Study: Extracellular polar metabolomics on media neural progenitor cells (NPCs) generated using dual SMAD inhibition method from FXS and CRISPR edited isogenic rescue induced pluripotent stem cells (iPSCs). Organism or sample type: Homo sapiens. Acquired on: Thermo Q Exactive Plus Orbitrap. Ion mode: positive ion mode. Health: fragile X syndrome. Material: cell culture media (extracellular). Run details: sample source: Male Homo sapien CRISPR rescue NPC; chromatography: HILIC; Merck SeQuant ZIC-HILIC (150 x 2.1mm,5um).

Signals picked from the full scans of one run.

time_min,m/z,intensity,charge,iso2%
4.37,130.050,8.2e4,-,-
4.39,164.082,8.6e4,-,-
4.39,251.096,7.6e4,-,-
4.39,182.048,7.1e4,-,-
4.39,106.053,7.0e4,-,-
4.39,97.040,5.9e4,-,-
4.39,259.190,5.8e4,-,-
4.39,192.088,5.4e4,-,-
4.42,189.123,2.3e5,-,-
4.42,122.071,2.2e5,-,-
4.42,176.037,9.3e4,-,-
4.42,91.095,6.4e4,-,-
4.42,248.077,5.8e4,-,-
4.44,140.082,2.6e5,-,-
4.44,156.113,1.4e5,-,-
4.44,149.082,1.3e5,-,-
4.44,217.118,1.3e5,-,-
4.44,189.113,1.1e5,-,-
4.44,305.124,7.5e4,-,-
4.44,112.095,7.0e4,-,-
4.46,184.097,3.6e5,-,-
4.46,126.066,2.6e5,-,-
4.46,164.092,2.5e5,-,-
4.46,165.113,2.2e5,-,-
4.46,160.097,1.6e5,-,-
4.46,118.082,1.2e5,-,-
4.46,174.112,9.0e4,-,-
4.46,264.081,7.7e4,-,-
4.46,127.039,6.4e4,-,-
4.49,152.057,1.8e5,-,-
4.49,221.115,8.6e4,-,-
4.49,143.039,5.5e4,-,-
4.51,90.055,2.8e5,-,-
4.51,310.128,2.7e5,-,-
4.51,101.071,2.2e5,-,-
4.51,141.066,2.1e5,-,-
4.51,267.077,1.2e5,-,-
4.51,71.061,8.4e4,-,-
4.51,162.077,8.3e4,-,-
4.51,134.117,8.0e4,-,-
4.51,181.108,6.6e4,-,-
4.54,143.154,3.4e5,-,-
4.54,125.090,3.2e5,-,-
4.54,145.097,2.3e5,-,-
4.54,310.248,2.2e5,-,-
4.54,227.085,1.7e5,-,-
4.54,204.087,1.4e5,-,-
4.54,196.108,6.7e4,-,-
4.54,195.076,6.3e4,-,-
4.54,166.134,5.0e4,-,-
4.56,199.156,1.8e5,-,-
4.56,167.101,8.4e4,-,-
4.56,179.092,8.3e4,-,-
4.56,122.077,5.9e4,-,-
4.58,146.117,2.7e5,-,-
4.58,203.110,1.6e5,-,-
4.58,152.082,1.5e5,-,-
4.61,137.082,1.7e5,-,-
4.63,175.144,2.3e5,-,-
4.63,126.074,2.2e5,-,-
4.63,118.082,1.2e5,-,-
4.63,355.368,7.7e4,-,-
4.63,100.040,7.6e4,-,-
4.63,206.128,7.4e4,-,-
4.63,193.108,7.2e4,-,-
4.66,258.170,3.0e5,-,-
4.66,155.081,2.6e5,-,-
4.66,121.076,1.1e5,-,-
4.66,237.090,9.8e4,-,-
4.66,167.076,8.8e4,-,-
4.66,215.139,7.5e4,-,-
4.66,349.125,5.9e4,-,-
4.66,203.121,5.5e4,-,-
4.68,146.081,3.7e5,-,-
4.68,213.159,8.8e4,-,-
4.68,116.090,8.6e4,-,-
4.68,135.092,7.5e4,-,-
4.68,176.118,7.2e4,-,-
4.68,108.081,5.6e4,-,-
4.70,214.064,2.3e5,-,-
4.70,115.050,2.1e5,-,-
4.70,163.098,1.7e5,-,-
4.70,182.081,1.3e5,-,-
4.70,350.120,1.2e5,-,-
4.70,118.083,1.2e5,-,-
4.70,320.096,1.1e5,-,-
4.70,177.095,7.6e4,-,-
4.73,116.107,1.8e5,-,-
4.73,218.138,1.5e5,-,-
4.73,178.133,1.4e5,-,-
4.73,175.119,1.2e5,-,-
4.73,126.077,9.9e4,-,-
4.73,245.149,8.2e4,-,-
4.73,161.128,7.6e4,-,-
4.75,86.060,4.6e5,-,-
4.75,166.064,1.5e5,-,-
4.75,159.076,1.5e5,-,-
4.75,160.062,1.3e5,-,-
4.75,120.102,1.1e5,-,-
4.75,209.095,9.1e4,-,-
4.75,163.107,8.1e4,-,-
4.75,128.107,8.0e4,-,-
4.75,169.133,8.0e4,-,-
4.75,200.058,7.5e4,-,-
4.75,206.092,7.5e4,-,-
4.75,400.243,6.6e4,-,-
4.75,250.987,5.8e4,-,-
4.78,298.114,2.9e5,-,-
4.78,120.090,2.0e5,-,-
4.78,211.107,1.9e5,-,-
4.78,212.105,1.4e5,-,-
4.78,208.108,1.2e5,-,-
4.78,275.075,1.1e5,-,-
4.78,130.097,9.2e4,-,-
4.78,144.138,8.2e4,-,-
4.80,268.133,2.4e5,-,-
4.80,369.111,1.8e5,-,-
4.80,162.102,1.7e5,-,-
4.80,148.075,1.4e5,-,-
4.80,73.085,1.3e5,-,-
4.80,383.217,1.2e5,-,-
4.80,270.108,9.9e4,-,-
4.80,225.123,8.7e4,-,-
4.80,175.086,7.8e4,-,-
4.82,121.078,3.3e5,-,-
4.82,280.121,1.9e5,-,-
4.82,345.086,1.4e5,-,-
4.82,255.155,1.4e5,-,-
4.82,518.213,1.3e5,-,-
4.82,215.102,1.2e5,-,-
4.82,147.055,1.2e5,-,-
4.82,216.084,1.1e5,-,-
4.82,248.170,8.3e4,-,-
4.82,135.055,7.5e4,-,-
4.82,608.384,7.4e4,-,-
4.85,167.083,3.3e5,-,-
4.85,117.102,3.1e5,-,-
4.85,207.113,2.1e5,-,-
4.85,102.047,2.0e5,-,-
4.85,93.070,1.8e5,-,-
4.85,119.073,1.7e5,-,-
4.85,121.065,1.7e5,-,-
4.85,188.068,1.4e5,-,-
4.85,421.137,1.3e5,-,-
4.85,316.189,1.1e5,-,-
4.85,355.368,1.0e5,-,-
4.85,89.071,8.1e4,-,-
4.87,187.108,2.6e5,-,-
4.87,133.097,2.3e5,-,-
4.87,170.129,1.9e5,-,-
4.87,209.091,1.6e5,-,-
4.87,163.086,1.6e5,-,-
4.87,178.097,1.2e5,-,-
4.87,269.100,1.2e5,-,-
4.87,223.107,1.1e5,-,-
4.87,228.102,1.0e5,-,-
4.87,175.108,8.9e4,-,-
4.87,263.081,8.9e4,-,-
4.87,258.133,8.2e4,-,-
4.89,105.070,4.5e5,-,-
4.89,274.107,3.1e5,1,-
4.89,208.144,2.8e5,1,-
4.89,244.063,2.6e5,-,-
4.89,244.097,2.0e5,-,-
4.89,252.048,1.9e5,-,-
4.89,123.092,1.7e5,-,-
4.89,122.096,1.6e5,-,-
4.89,397.110,1.5e5,-,-
4.89,229.118,1.4e5,-,-
4.89,261.121,1.4e5,-,-
4.89,279.159,1.3e5,-,-
4.89,128.082,1.1e5,-,-
4.89,178.086,1.0e5,-,-
4.89,132.065,1.0e5,-,-
4.89,71.061,9.8e4,-,-
4.89,277.028,8.0e4,-,-
4.92,150.077,4.1e5,-,-
4.92,172.116,4.0e5,-,-
4.92,139.086,3.3e5,-,-
4.92,230.117,2.9e5,-,-
4.92,192.102,1.8e5,-,-
4.92,154.086,1.5e5,-,-
4.92,84.045,1.4e5,-,-
4.92,154.053,1.3e5,-,-
4.92,161.071,1.0e5,-,-
4.92,189.113,9.5e4,-,-
4.94,150.102,1.6e5,-,-
4.94,333.168,1.2e5,-,-
4.94,180.113,1.1e5,-,-
4.94,118.123,1.1e5,-,-
4.94,203.139,7.1e4,-,-
4.94,245.059,7.0e4,-,-
4.94,103.123,6.7e4,-,-
4.94,177.066,6.3e4,-,-
4.97,283.122,2.9e5,-,-
4.97,158.129,2.6e5,-,-
4.97,214.143,1.2e5,-,-
4.97,265.121,1.0e5,-,-
4.97,164.082,9.9e4,-,-
4.97,278.247,9.7e4,-,-
4.97,136.076,9.0e4,-,-
4.97,105.122,8.9e4,-,-
4.97,445.164,7.9e4,-,-
4.97,421.173,7.7e4,-,-
4.97,183.076,7.1e4,-,-
4.97,205.097,6.4e4,-,-
4.97,196.133,5.8e4,-,-
4.99,139.018,2.9e5,-,-
4.99,238.071,1.6e5,-,-
4.99,275.103,1.2e5,-,-
4.99,128.090,1.0e5,-,-
4.99,405.199,8.7e4,-,-
4.99,220.040,8.6e4,-,-
4.99,116.090,6.9e4,-,-
5.01,84.081,2.4e5,-,-
5.01,191.081,1.2e5,-,-
5.01,103.087,7.6e4,-,-
5.01,163.112,7.5e4,-,-
5.01,255.243,7.1e4,-,-
5.04,88.112,4.4e5,-,-
5.04,109.076,3.1e5,-,-
5.04,110.060,2.8e5,-,-
5.04,107.061,1.9e5,-,-
5.04,199.107,1.8e5,-,-
5.04,101.108,1.7e5,-,-
5.04,140.126,9.4e4,-,-
5.04,108.045,9.4e4,-,-
5.04,142.134,7.5e4,-,-
5.04,220.108,5.7e4,-,-
5.06,85.076,2.8e5,-,-
5.06,137.071,2.4e5,-,-
5.06,223.165,1.3e5,-,-
5.06,212.105,9.0e4,-,-
5.06,228.134,7.3e4,-,-
5.06,82.066,6.5e4,-,-
5.06,130.106,5.9e4,-,-
5.09,123.040,3.7e5,-,-
5.09,266.053,3.6e5,-,-
5.09,169.097,3.5e5,-,-
5.09,228.097,3.1e5,-,-
5.09,181.097,2.7e5,-,-
5.09,201.123,2.6e5,-,-
5.09,142.097,2.1e5,-,-
5.09,128.954,1.2e5,-,-
5.09,119.086,1.0e5,-,-
5.09,207.124,7.8e4,-,-
5.09,171.138,6.3e4,-,-
5.09,136.057,5.9e4,-,-
5.11,250.079,4.4e5,-,-
5.11,146.165,3.0e5,-,-
5.11,162.112,2.5e5,-,-
5.11,222.112,1.3e5,-,-
5.11,200.184,1.1e5,-,-
5.11,236.035,8.6e4,-,-
5.11,181.108,7.3e4,-,-
5.11,118.134,6.9e4,-,-
5.11,89.060,6.3e4,-,-
5.13,70.066,3.3e5,-,-
5.13,455.188,3.3e5,-,-
5.13,75.100,3.0e5,-,-
5.13,89.108,2.2e5,-,-
5.13,125.107,2.0e5,-,-
5.13,97.992,1.6e5,-,-
5.13,177.102,1.5e5,-,-
5.13,203.102,1.2e5,-,-
5.13,212.139,1.2e5,-,-
5.13,332.192,1.0e5,-,-
5.13,113.048,9.7e4,-,-
5.13,106.053,7.7e4,-,-
5.13,200.176,7.6e4,-,-
5.13,127.106,7.3e4,-,-
5.13,179.092,6.5e4,-,-
5.13,232.082,6.5e4,-,-
5.16,253.085,4.0e5,-,-
5.16,146.027,1.3e5,-,-
5.16,194.129,1.1e5,-,-
5.16,187.144,9.8e4,-,-
5.16,293.170,8.2e4,-,-
5.16,239.248,8.2e4,-,-
5.16,164.070,7.6e4,-,-
5.16,146.137,6.6e4,-,-
5.16,402.233,6.3e4,-,-
5.16,100.022,5.7e4,-,-
5.18,150.077,3.9e5,-,-
5.18,114.055,2.1e5,-,-
5.18,120.102,1.6e5,-,-
5.18,164.067,1.5e5,-,-
5.18,167.154,1.4e5,-,-
5.18,117.139,8.0e4,-,-
5.18,108.081,6.1e4,-,-
5.20,183.113,1.9e5,-,-
5.20,118.082,1.4e5,-,-
5.20,164.037,1.0e5,-,-
5.20,275.067,1.0e5,-,-
5.20,208.133,8.6e4,-,-
5.23,176.066,3.3e5,-,-
5.23,203.175,3.2e5,-,-
5.23,154.134,3.2e5,-,-
5.23,195.113,3.1e5,-,-
5.23,144.113,2.8e5,-,-
5.23,284.196,1.3e5,-,-
5.23,141.121,1.3e5,-,-
5.23,185.128,1.2e5,-,-
5.23,193.154,1.2e5,-,-
5.23,176.118,8.4e4,-,-
5.23,277.028,7.9e4,-,-
5.23,170.092,7.1e4,-,-
5.23,313.175,6.0e4,-,-
5.25,114.103,2.5e5,-,-
5.25,86.099,1.3e5,-,-
5.25,428.275,1.3e5,-,-
5.25,200.058,8.6e4,-,-
5.25,191.186,6.9e4,-,-
5.28,130.123,4.0e5,-,-
5.28,222.116,2.6e5,-,-
5.28,210.079,2.5e5,-,-
5.28,258.108,2.3e5,-,-
5.28,197.128,1.6e5,-,-
5.28,217.118,1.5e5,-,-
5.28,118.091,1.5e5,-,-
5.28,416.373,1.1e5,-,-
5.28,106.099,5.5e4,-,-
5.30,283.069,3.5e5,-,-
5.30,190.107,2.7e5,-,-
5.30,255.046,2.4e5,-,-
5.30,312.110,1.8e5,-,-
5.30,128.118,1.7e5,-,-
5.30,196.133,1.6e5,-,-
5.30,140.068,1.6e5,-,-
5.30,182.084,1.3e5,-,-
5.30,212.105,1.3e5,-,-
5.30,333.168,1.2e5,-,-
5.30,149.128,1.1e5,-,-
5.30,196.108,1.1e5,-,-
5.30,370.233,1.1e5,-,-
5.30,158.040,9.2e4,-,-
5.30,200.164,9.2e4,-,-
5.30,365.206,8.9e4,-,-
5.30,183.078,7.4e4,-,-
5.30,184.144,6.8e4,-,-
5.32,263.083,3.8e5,-,-
5.32,213.123,2.9e5,-,-
5.32,133.099,2.8e5,-,-
5.32,102.092,2.5e5,-,-
5.32,472.175,2.3e5,-,-
5.32,221.092,2.1e5,-,-
5.32,339.373,1.7e5,-,-
5.32,192.113,1.4e5,-,-
5.32,182.165,1.2e5,-,-
5.32,206.103,7.9e4,-,-
5.35,173.128,3.7e5,-,-
5.35,96.081,3.5e5,-,-
5.35,198.079,3.4e5,-,-
5.35,152.118,3.4e5,-,-
5.35,143.081,3.3e5,-,-
5.35,168.076,3.2e5,-,-
5.35,225.131,2.2e5,-,-
5.35,129.139,2.1e5,-,-
5.35,193.097,2.1e5,-,-
5.35,129.066,2.0e5,-,-
5.35,154.097,1.8e5,-,-
5.35,195.106,1.8e5,-,-
5.35,382.211,1.8e5,-,-
5.35,87.094,1.3e5,-,-
5.35,294.100,1.1e5,-,-
5.35,175.086,8.8e4,-,-
5.37,533.124,2.6e5,-,-
5.37,153.102,2.2e5,-,-
5.37,280.121,2.0e5,-,-
5.37,139.106,1.5e5,-,-
5.37,140.070,1.4e5,-,-
5.39,165.102,2.6e5,-,-
5.39,342.169,2.4e5,-,-
5.39,302.114,1.7e5,-,-
5.42,299.043,2.2e5,-,-
5.44,451.196,2.9e5,-,-
5.44,157.133,2.9e5,-,-
5.46,517.156,3.6e5,-,-
5.46,76.076,2.4e5,-,-
5.49,81.976,2.7e5,-,-
5.58,70.065,4.2e5,-,-
5.58,97.179,3.4e5,-,-
5.58,143.118,3.1e5,-,-
5.60,477.538,4.5e5,-,-
5.63,79.589,3.8e5,-,-
5.65,326.174,3.4e5,-,-
5.72,195.080,4.5e5,-,-
5.82,451.196,3.6e5,-,-
5.82,144.081,2.3e5,-,-
5.84,734.776,3.3e5,-,-
5.86,102.055,4.0e5,-,-
5.86,146.060,3.5e5,-,-
5.86,87.092,3.4e5,-,-
5.86,607.238,3.3e5,-,-
5.86,409.211,2.8e5,-,-
5.86,396.227,2.6e5,-,-
5.86,615.227,2.2e5,-,-
5.86,726.287,2.0e5,-,-
5.86,488.189,2.0e5,-,-
5.86,118.065,1.9e5,-,-
